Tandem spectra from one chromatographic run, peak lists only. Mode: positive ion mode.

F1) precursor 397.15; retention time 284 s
mass/charge:
173.096, 227.107, 241.123, 269.117, 287.128, 315.122, 333.134, 351.145, 361.129, 379.138
RA:
46, 52, 55, 49, 79, 79, 94, 62, 88, 100

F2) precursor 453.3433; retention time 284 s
mass/charge:
100.112, 139.087, 182.154, 209.165, 210.149, 226.191, 326.280, 336.228, 435.333, 453.344
RA:
30, 4, 9, 33, 28, 12, 6, 10, 35, 100

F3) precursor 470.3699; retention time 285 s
mass/charge:
100.112, 182.154, 209.165, 210.149, 226.192, 326.280, 336.228, 435.333, 453.344
RA:
16, 5, 20, 18, 8, 4, 8, 28, 100

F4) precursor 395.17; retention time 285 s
mass/charge:
285.113, 285.149, 313.143, 331.120, 331.155, 345.144, 349.129, 359.151, 377.118, 377.167
RA:
71, 68, 71, 72, 84, 65, 64, 89, 67, 100

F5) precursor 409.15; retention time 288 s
mass/charge:
285.112, 299.127, 317.139, 327.123, 331.119, 345.134, 363.145, 373.128, 391.138, 409.145
RA:
42, 56, 42, 55, 38, 84, 58, 57, 74, 100

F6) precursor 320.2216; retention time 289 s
mass/charge:
81.070, 91.054, 121.101, 136.112, 139.112, 167.107, 185.117, 228.160, 302.140, 320.222
RA:
10, 27, 5, 6, 10, 14, 41, 13, 4, 100

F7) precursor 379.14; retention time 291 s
mass/charge:
86.097, 241.122, 269.117, 287.128, 315.122, 315.159, 333.134, 361.129, 361.168, 379.139
RA:
44, 43, 43, 40, 64, 45, 49, 54, 45, 100

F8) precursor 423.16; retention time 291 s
mass/charge:
253.123, 257.116, 285.112, 299.128, 313.142, 341.139, 345.136, 359.150, 387.144, 405.161
RA:
49, 40, 41, 44, 62, 74, 42, 79, 69, 100

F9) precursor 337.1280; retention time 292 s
mass/charge:
121.065, 245.116, 273.112, 273.148, 291.123, 301.108, 301.143, 319.119, 319.156, 337.129
RA:
32, 48, 45, 55, 54, 36, 43, 59, 58, 100

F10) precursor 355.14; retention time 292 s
mass/charge:
203.106, 217.122, 231.102, 245.117, 273.112, 291.123, 309.132, 319.117, 337.125, 355.136
RA:
45, 42, 42, 70, 57, 100, 43, 67, 72, 43

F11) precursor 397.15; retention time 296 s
mass/charge:
241.123, 287.127, 305.138, 315.122, 319.118, 333.133, 351.143, 361.126, 361.168, 379.136
RA:
61, 64, 51, 78, 57, 100, 61, 85, 51, 78

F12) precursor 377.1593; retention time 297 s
mass/charge:
241.122, 269.117, 287.128, 297.148, 315.122, 315.158, 333.133, 343.118, 361.129, 361.167
RA:
61, 76, 69, 67, 100, 84, 90, 57, 98, 90

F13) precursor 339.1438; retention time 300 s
mass/charge:
187.112, 215.107, 229.123, 233.117, 257.117, 275.127, 293.138, 303.122, 321.133, 339.139
RA:
49, 51, 55, 45, 56, 95, 60, 67, 92, 100

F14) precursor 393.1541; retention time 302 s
mass/charge:
241.122, 283.132, 287.127, 301.142, 311.127, 329.138, 347.149, 357.133, 375.145, 393.155
RA:
26, 34, 29, 29, 32, 43, 40, 41, 52, 100

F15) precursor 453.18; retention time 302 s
mass/charge:
100.112, 210.149, 269.118, 343.155, 357.134, 371.149, 389.161, 417.154, 435.169, 447.349
RA:
100, 74, 66, 85, 63, 92, 88, 70, 90, 99

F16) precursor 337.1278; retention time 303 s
mass/charge:
157.101, 164.071, 245.115, 273.112, 273.148, 291.123, 301.143, 319.118, 319.155, 337.128
RA:
38, 52, 37, 56, 58, 50, 39, 53, 55, 100

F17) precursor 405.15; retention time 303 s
mass/charge:
267.138, 295.132, 299.128, 323.127, 341.139, 359.150, 369.130, 387.142, 387.185, 405.155
RA:
15, 17, 17, 18, 20, 24, 17, 28, 17, 100

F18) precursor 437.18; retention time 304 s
mass/charge:
107.086, 269.117, 313.142, 327.160, 355.155, 373.122, 373.168, 401.164, 419.131, 419.181
RA:
53, 52, 57, 58, 76, 60, 86, 72, 73, 100

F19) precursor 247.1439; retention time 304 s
mass/charge:
159.117, 174.091, 174.128, 176.107, 200.094, 202.123, 212.107, 229.136, 230.118, 247.144
RA:
3, 15, 11, 4, 4, 100, 9, 4, 30, 71

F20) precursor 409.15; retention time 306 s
mass/charge:
253.122, 285.113, 299.128, 327.122, 345.134, 363.145, 373.126, 391.134, 391.187, 409.146
RA:
34, 43, 44, 52, 73, 51, 49, 69, 40, 100

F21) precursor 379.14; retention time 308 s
mass/charge:
287.128, 297.149, 315.122, 315.159, 333.134, 343.118, 343.156, 361.129, 361.168, 379.139
RA:
41, 35, 54, 46, 40, 34, 37, 58, 53, 100

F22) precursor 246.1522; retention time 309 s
mass/charge:
93.070, 107.086, 113.042, 127.058, 135.117, 169.105, 187.115, 200.147, 215.110, 246.152
RA:
6, 4, 7, 9, 15, 100, 5, 5, 32, 18

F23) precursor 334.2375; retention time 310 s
mass/charge:
91.054, 135.117, 181.122, 199.133, 242.175, 288.126, 298.146, 316.119, 316.156, 334.238
RA:
13, 6, 2, 9, 5, 2, 2, 2, 4, 100

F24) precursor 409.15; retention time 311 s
mass/charge:
299.128, 317.139, 327.123, 327.160, 345.133, 345.171, 363.145, 373.126, 373.169, 391.134
RA:
60, 54, 55, 51, 100, 59, 64, 59, 55, 97

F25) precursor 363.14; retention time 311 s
mass/charge:
229.122, 253.122, 271.133, 299.128, 299.164, 317.140, 327.122, 345.135, 345.173, 363.145
RA:
23, 24, 28, 36, 27, 37, 23, 37, 29, 100

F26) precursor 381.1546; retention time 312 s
mass/charge:
229.123, 257.117, 271.132, 299.127, 303.123, 317.138, 335.148, 345.133, 363.143, 381.152
RA:
13, 14, 13, 16, 11, 22, 13, 20, 20, 100

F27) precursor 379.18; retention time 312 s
mass/charge:
120.081, 287.128, 297.148, 315.122, 315.159, 333.133, 343.155, 361.128, 361.167, 379.178
RA:
51, 49, 51, 63, 54, 65, 66, 71, 77, 100

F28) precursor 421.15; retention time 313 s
mass/charge:
297.148, 329.139, 339.159, 357.132, 357.173, 375.145, 385.168, 403.132, 403.187, 421.148
RA:
25, 28, 31, 30, 29, 34, 31, 38, 38, 100

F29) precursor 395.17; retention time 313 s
mass/charge:
215.107, 243.138, 271.133, 285.148, 313.143, 331.117, 331.154, 359.150, 377.163, 395.171
RA:
49, 39, 44, 51, 79, 43, 84, 66, 92, 100

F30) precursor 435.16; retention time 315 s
mass/charge:
109.065, 297.148, 311.128, 325.144, 329.138, 353.142, 371.149, 399.139, 417.152, 435.166
RA:
20, 22, 21, 25, 20, 24, 39, 28, 46, 100

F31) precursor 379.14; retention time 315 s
mass/charge:
241.122, 287.128, 297.148, 315.122, 315.159, 333.133, 343.155, 361.128, 361.166, 379.137
RA:
27, 26, 29, 44, 43, 42, 43, 47, 53, 100

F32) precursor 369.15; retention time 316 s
mass/charge:
83.049, 231.138, 241.123, 245.117, 259.132, 287.128, 291.123, 305.138, 333.133, 351.145
RA:
100, 45, 43, 61, 60, 62, 41, 81, 80, 77

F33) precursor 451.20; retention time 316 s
mass/charge:
241.123, 327.122, 341.175, 369.132, 387.140, 405.151, 415.137, 415.186, 433.141, 447.348
RA:
50, 49, 49, 63, 89, 63, 57, 63, 78, 100

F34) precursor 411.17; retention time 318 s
mass/charge:
259.133, 269.117, 273.113, 283.132, 287.128, 301.143, 329.138, 347.149, 375.141, 393.154
RA:
45, 48, 43, 44, 55, 62, 80, 100, 60, 78

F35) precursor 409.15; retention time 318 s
mass/charge:
299.127, 327.122, 327.159, 345.133, 345.171, 363.144, 373.122, 373.168, 391.134, 391.184
RA:
79, 77, 93, 100, 77, 77, 56, 72, 99, 80

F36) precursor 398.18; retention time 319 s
mass/charge:
117.055, 271.133, 289.144, 299.127, 317.138, 335.149, 345.134, 363.145, 363.182, 381.156
RA:
29, 29, 27, 45, 67, 61, 54, 100, 33, 68

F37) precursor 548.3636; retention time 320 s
mass/charge:
81.070, 87.044, 89.060, 99.080, 133.086, 143.107, 177.112, 187.133, 231.159, 531.337
RA:
17, 17, 100, 38, 78, 26, 19, 21, 6, 19

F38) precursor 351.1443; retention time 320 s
mass/charge:
241.122, 259.133, 287.128, 287.164, 305.138, 315.122, 315.159, 333.133, 333.171, 351.145
RA:
25, 30, 52, 27, 45, 29, 30, 57, 27, 100

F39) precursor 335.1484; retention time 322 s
mass/charge:
183.117, 215.107, 229.122, 243.137, 271.133, 289.143, 299.127, 317.139, 317.176, 335.149
RA:
24, 24, 38, 34, 53, 56, 30, 68, 27, 100

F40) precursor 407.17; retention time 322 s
mass/charge:
255.138, 283.133, 297.148, 325.143, 329.139, 343.155, 361.166, 371.147, 389.163, 407.170
RA:
34, 36, 41, 39, 31, 61, 44, 44, 65, 100

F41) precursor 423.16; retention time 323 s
mass/charge:
295.133, 299.128, 313.143, 341.138, 345.133, 359.148, 377.161, 387.140, 405.153, 423.161
RA:
38, 39, 44, 53, 34, 83, 45, 53, 80, 100

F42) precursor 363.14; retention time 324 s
mass/charge:
109.065, 271.134, 291.195, 299.128, 299.165, 317.139, 327.161, 345.135, 345.172, 363.145
RA:
30, 27, 55, 48, 33, 44, 30, 43, 46, 100

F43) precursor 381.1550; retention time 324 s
mass/charge:
229.122, 257.117, 271.133, 289.144, 299.128, 317.138, 335.149, 345.134, 363.145, 381.151
RA:
54, 40, 56, 47, 61, 90, 54, 54, 86, 100

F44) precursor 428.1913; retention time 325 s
mass/charge:
83.049, 117.055, 301.143, 329.138, 333.133, 347.149, 365.160, 375.144, 393.155, 411.166
RA:
60, 96, 37, 42, 41, 79, 47, 72, 100, 55

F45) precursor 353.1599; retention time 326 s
mass/charge:
81.070, 103.039, 117.055, 229.123, 243.138, 271.133, 289.143, 317.139, 335.149, 353.157
RA:
45, 75, 48, 50, 48, 57, 95, 69, 89, 100

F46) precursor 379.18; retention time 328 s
mass/charge:
255.138, 297.148, 315.123, 315.159, 333.133, 333.171, 343.155, 361.128, 361.167, 379.176
RA:
36, 40, 46, 74, 39, 36, 46, 50, 75, 100

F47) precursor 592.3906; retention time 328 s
mass/charge:
81.070, 87.044, 89.060, 99.080, 133.086, 143.107, 177.112, 187.133, 231.159, 575.364
RA:
14, 17, 100, 29, 77, 21, 18, 15, 5, 12

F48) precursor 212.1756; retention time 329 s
mass/charge:
110.096, 152.143, 170.154, 212.176
RA:
2, 43, 100, 75

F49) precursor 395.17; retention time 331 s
mass/charge:
271.132, 285.148, 303.159, 313.142, 317.138, 331.154, 349.165, 359.149, 377.161, 395.171
RA:
62, 73, 43, 91, 45, 100, 65, 94, 93, 100

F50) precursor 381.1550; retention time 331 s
mass/charge:
257.117, 271.133, 299.128, 317.139, 335.149, 345.133, 345.171, 363.141, 363.188, 381.152
RA:
31, 44, 43, 69, 31, 44, 30, 65, 31, 100

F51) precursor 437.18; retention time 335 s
mass/charge:
313.143, 327.159, 341.139, 355.154, 359.149, 373.165, 391.181, 401.158, 419.174, 437.184
RA:
49, 55, 46, 65, 45, 72, 46, 58, 94, 100

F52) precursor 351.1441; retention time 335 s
mass/charge:
213.128, 241.122, 245.117, 287.128, 305.138, 315.122, 315.159, 333.133, 333.170, 351.144
RA:
35, 38, 39, 52, 51, 39, 34, 72, 48, 100

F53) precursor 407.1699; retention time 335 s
mass/charge:
255.138, 297.148, 301.142, 315.159, 325.143, 343.155, 361.166, 371.149, 389.161, 407.170
RA:
29, 34, 23, 27, 35, 51, 34, 33, 57, 100

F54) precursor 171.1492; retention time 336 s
mass/charge:
83.086, 89.071, 171.149
RA:
12, 77, 100

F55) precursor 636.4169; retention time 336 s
mass/charge:
81.070, 87.044, 89.060, 99.080, 133.086, 143.107, 177.112, 187.133, 231.159, 619.391
RA:
12, 17, 100, 23, 79, 18, 19, 12, 6, 8

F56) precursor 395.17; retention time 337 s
mass/charge:
229.122, 271.133, 285.148, 313.143, 317.138, 331.154, 349.166, 359.150, 377.160, 395.170
RA:
41, 46, 49, 66, 46, 82, 45, 73, 88, 100

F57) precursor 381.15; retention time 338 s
mass/charge:
215.107, 229.122, 243.138, 271.132, 299.127, 317.138, 335.149, 345.133, 363.143, 381.150
RA:
50, 46, 45, 54, 56, 87, 63, 62, 100, 94

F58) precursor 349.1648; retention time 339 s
mass/charge:
89.060, 229.122, 243.138, 257.154, 285.148, 303.122, 303.159, 313.143, 331.154, 349.165
RA:
25, 25, 31, 32, 61, 26, 44, 42, 74, 100

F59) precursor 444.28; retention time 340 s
mass/charge:
81.070, 87.044, 89.060, 99.081, 117.055, 133.086, 143.107, 177.112, 409.142, 427.254
RA:
13, 13, 60, 32, 100, 49, 15, 10, 8, 24

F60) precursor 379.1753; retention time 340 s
mass/charge:
241.122, 269.153, 297.148, 315.123, 315.158, 333.133, 343.155, 361.127, 361.165, 379.175
RA:
31, 41, 40, 38, 67, 35, 54, 44, 74, 100

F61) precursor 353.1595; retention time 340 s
mass/charge:
229.123, 243.138, 247.133, 271.132, 275.128, 289.143, 307.154, 317.138, 335.149, 353.158
RA:
47, 55, 35, 51, 40, 89, 42, 84, 100, 74

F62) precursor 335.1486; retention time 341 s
mass/charge:
81.070, 229.122, 243.138, 271.133, 289.143, 299.128, 317.138, 317.175, 318.135, 335.149
RA:
32, 23, 31, 41, 43, 22, 45, 26, 30, 100

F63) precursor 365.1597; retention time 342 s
mass/charge:
241.123, 255.138, 259.133, 273.148, 283.132, 301.143, 319.154, 329.138, 347.150, 365.160
RA:
37, 36, 38, 35, 40, 72, 56, 56, 86, 100

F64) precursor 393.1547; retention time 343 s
mass/charge:
157.101, 243.138, 271.133, 285.148, 313.143, 317.138, 331.154, 349.165, 359.150, 377.160
RA:
43, 51, 55, 46, 78, 52, 100, 48, 77, 94

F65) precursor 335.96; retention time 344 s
mass/charge:
196.960, 211.983, 275.878, 290.901, 335.959
RA:
3, 31, 36, 100, 86

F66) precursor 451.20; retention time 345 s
mass/charge:
161.096, 309.148, 327.159, 369.134, 369.173, 387.181, 415.175, 433.194, 447.349, 451.198
RA:
64, 64, 61, 55, 81, 71, 68, 100, 94, 83

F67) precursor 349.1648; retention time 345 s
mass/charge:
243.137, 257.154, 285.149, 303.123, 303.159, 313.143, 317.148, 331.117, 331.155, 349.166
RA:
33, 30, 57, 29, 43, 35, 30, 30, 68, 100

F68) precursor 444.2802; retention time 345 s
mass/charge:
81.070, 87.044, 89.060, 99.080, 117.055, 133.086, 143.107, 171.102, 187.133, 427.253
RA:
51, 23, 100, 47, 31, 92, 53, 31, 18, 24

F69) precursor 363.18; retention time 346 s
mass/charge:
87.044, 89.060, 99.081, 133.086, 177.112, 299.128, 299.164, 345.133, 345.171, 363.182
RA:
15, 100, 16, 59, 11, 11, 12, 10, 16, 23

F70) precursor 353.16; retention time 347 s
mass/charge:
187.112, 229.123, 243.138, 271.133, 275.128, 289.144, 307.154, 317.139, 335.149, 353.160
RA:
51, 57, 53, 65, 54, 93, 59, 79, 100, 95

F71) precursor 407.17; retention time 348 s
mass/charge:
283.132, 297.148, 301.143, 315.160, 325.143, 343.155, 361.164, 371.149, 389.159, 407.170
RA:
34, 40, 24, 28, 32, 49, 39, 43, 64, 100

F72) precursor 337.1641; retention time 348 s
mass/charge:
121.065, 187.112, 217.122, 231.138, 259.133, 273.149, 291.159, 301.143, 319.154, 337.164
RA:
100, 24, 28, 28, 26, 53, 34, 39, 61, 76

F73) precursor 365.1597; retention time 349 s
mass/charge:
213.127, 241.123, 255.138, 273.149, 287.128, 301.143, 319.154, 329.138, 347.150, 365.159
RA:
28, 30, 31, 30, 30, 65, 46, 51, 66, 100

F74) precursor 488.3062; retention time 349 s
mass/charge:
81.070, 87.044, 89.060, 99.080, 117.055, 133.086, 143.107, 161.081, 177.112, 471.281
RA:
9, 11, 54, 33, 100, 48, 13, 7, 11, 18

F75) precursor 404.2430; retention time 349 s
mass/charge:
84.081, 102.091, 107.049, 135.080, 161.096, 173.096, 209.117, 351.144, 386.163, 404.242
RA:
8, 18, 1, 14, 1, 10, 6, 1, 1, 100

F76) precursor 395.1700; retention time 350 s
mass/charge:
243.138, 271.133, 285.148, 313.142, 317.138, 331.154, 349.165, 359.149, 377.159, 395.172
RA:
42, 52, 69, 73, 53, 88, 51, 90, 100, 99

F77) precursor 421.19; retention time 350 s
mass/charge:
157.101, 297.148, 311.164, 339.160, 357.133, 357.171, 385.169, 403.138, 403.183, 421.195
RA:
24, 24, 32, 31, 26, 41, 37, 31, 41, 100

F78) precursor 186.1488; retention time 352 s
mass/charge:
91.054, 93.070, 95.086, 109.101, 119.086, 134.096, 136.112, 137.096, 154.123, 186.149
RA:
24, 22, 72, 78, 51, 14, 9, 94, 34, 100

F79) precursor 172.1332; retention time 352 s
mass/charge:
81.070, 83.086, 87.044, 91.054, 95.085, 109.101, 111.080, 119.086, 137.096, 155.107
RA:
5, 5, 6, 3, 7, 100, 4, 8, 6, 15

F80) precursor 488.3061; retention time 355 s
mass/charge:
81.070, 87.044, 89.060, 99.081, 117.055, 133.086, 143.107, 177.112, 187.133, 471.281
RA:
25, 22, 100, 40, 85, 62, 39, 21, 20, 17

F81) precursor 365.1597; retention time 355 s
mass/charge:
241.122, 255.138, 273.148, 283.132, 301.143, 319.153, 329.138, 347.149, 347.186, 365.159
RA:
33, 39, 35, 41, 68, 50, 46, 62, 35, 100

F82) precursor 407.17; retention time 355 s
mass/charge:
89.060, 133.086, 192.032, 283.132, 297.148, 343.154, 361.165, 371.149, 389.158, 407.169
RA:
100, 61, 39, 27, 32, 50, 35, 35, 57, 96

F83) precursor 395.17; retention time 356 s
mass/charge:
89.060, 271.133, 285.148, 313.143, 317.138, 331.154, 349.168, 359.149, 377.160, 395.169
RA:
64, 39, 59, 69, 35, 90, 46, 67, 83, 100

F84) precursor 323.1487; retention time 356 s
mass/charge:
171.117, 203.107, 217.123, 231.138, 245.117, 259.133, 277.143, 287.128, 305.138, 323.148
RA:
29, 30, 40, 34, 35, 47, 43, 33, 73, 100

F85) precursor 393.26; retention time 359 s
mass/charge:
89.060, 255.138, 311.163, 329.141, 329.169, 347.149, 357.133, 357.168, 375.138, 375.185
RA:
100, 53, 53, 66, 61, 56, 55, 57, 76, 70

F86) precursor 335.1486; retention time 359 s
mass/charge:
157.101, 229.121, 243.138, 257.119, 271.133, 289.143, 299.128, 317.139, 317.176, 335.148
RA:
24, 31, 31, 20, 43, 45, 25, 52, 29, 100

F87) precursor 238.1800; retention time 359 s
mass/charge:
84.081, 102.091, 105.070, 133.065, 149.096, 175.112, 178.123, 203.179, 220.169, 238.180
RA:
11, 23, 2, 5, 4, 12, 2, 3, 2, 100

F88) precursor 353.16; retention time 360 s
mass/charge:
162.128, 229.123, 243.138, 271.133, 275.128, 289.144, 307.154, 317.138, 335.149, 353.156
RA:
69, 51, 59, 56, 49, 92, 51, 82, 100, 86

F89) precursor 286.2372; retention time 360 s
mass/charge:
81.070, 85.101, 95.086, 113.096, 132.102, 155.143, 251.128, 269.138, 286.238
RA:
4, 5, 6, 5, 11, 100, 2, 2, 19

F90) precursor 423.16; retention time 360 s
mass/charge:
299.164, 313.143, 341.138, 359.148, 359.185, 377.158, 387.186, 405.146, 405.203, 423.157
RA:
35, 37, 36, 55, 36, 37, 43, 49, 36, 100

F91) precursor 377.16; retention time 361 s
mass/charge:
99.044, 109.065, 123.080, 285.148, 291.195, 313.143, 331.154, 341.139, 359.150, 377.159
RA:
38, 24, 26, 22, 32, 35, 32, 22, 43, 100

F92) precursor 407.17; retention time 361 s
mass/charge:
81.070, 87.044, 89.060, 99.044, 99.081, 133.086, 177.112, 343.155, 389.158, 407.169
RA:
8, 12, 100, 8, 12, 59, 13, 7, 11, 18

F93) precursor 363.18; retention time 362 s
mass/charge:
257.153, 271.133, 281.153, 299.128, 299.164, 317.138, 327.159, 345.133, 345.170, 363.181
RA:
34, 28, 28, 31, 44, 44, 40, 44, 80, 100

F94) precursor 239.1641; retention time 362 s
mass/charge:
95.086, 97.065, 113.060, 119.086, 125.060, 137.096, 155.107, 193.159, 221.154, 239.164
RA:
25, 36, 23, 25, 18, 29, 26, 100, 80, 47

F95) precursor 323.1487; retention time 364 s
mass/charge:
145.101, 217.123, 231.137, 245.117, 259.133, 263.128, 277.143, 287.128, 305.138, 323.148
RA:
24, 30, 26, 27, 46, 26, 33, 29, 56, 100

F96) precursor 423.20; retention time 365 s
mass/charge:
89.060, 107.086, 157.101, 211.111, 341.176, 359.149, 387.183, 405.153, 405.200, 423.205
RA:
100, 71, 72, 71, 71, 90, 69, 98, 81, 91

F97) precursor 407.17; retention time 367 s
mass/charge:
89.060, 99.044, 117.055, 133.086, 329.139, 343.154, 361.165, 371.148, 389.157, 407.169
RA:
52, 100, 11, 33, 12, 19, 12, 11, 17, 56

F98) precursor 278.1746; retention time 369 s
mass/charge:
79.054, 81.070, 107.086, 109.065, 110.060, 152.107, 153.091, 170.118, 260.164, 278.175
RA:
8, 57, 7, 31, 3, 10, 4, 18, 8, 100

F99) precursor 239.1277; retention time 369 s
mass/charge:
85.029, 95.086, 97.065, 107.086, 125.096, 137.096, 161.096, 179.107, 221.117, 239.128
RA:
87, 45, 38, 42, 100, 81, 38, 63, 65, 48

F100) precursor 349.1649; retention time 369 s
mass/charge:
157.101, 164.071, 196.098, 243.138, 257.154, 285.149, 303.159, 313.142, 331.154, 349.164
RA:
23, 35, 26, 27, 28, 49, 46, 29, 56, 100

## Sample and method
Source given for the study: environmental samples
Acquired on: Q Exactive
Preparation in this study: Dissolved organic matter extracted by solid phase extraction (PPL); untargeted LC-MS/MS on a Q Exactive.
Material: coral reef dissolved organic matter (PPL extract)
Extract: solid phase extraction PPL
Setting: coral reef incubation experiment
Dataset: Coral reef DOM - REACTOME Hawaii 2017
Tags: Coral, Incubation, Marine DOM
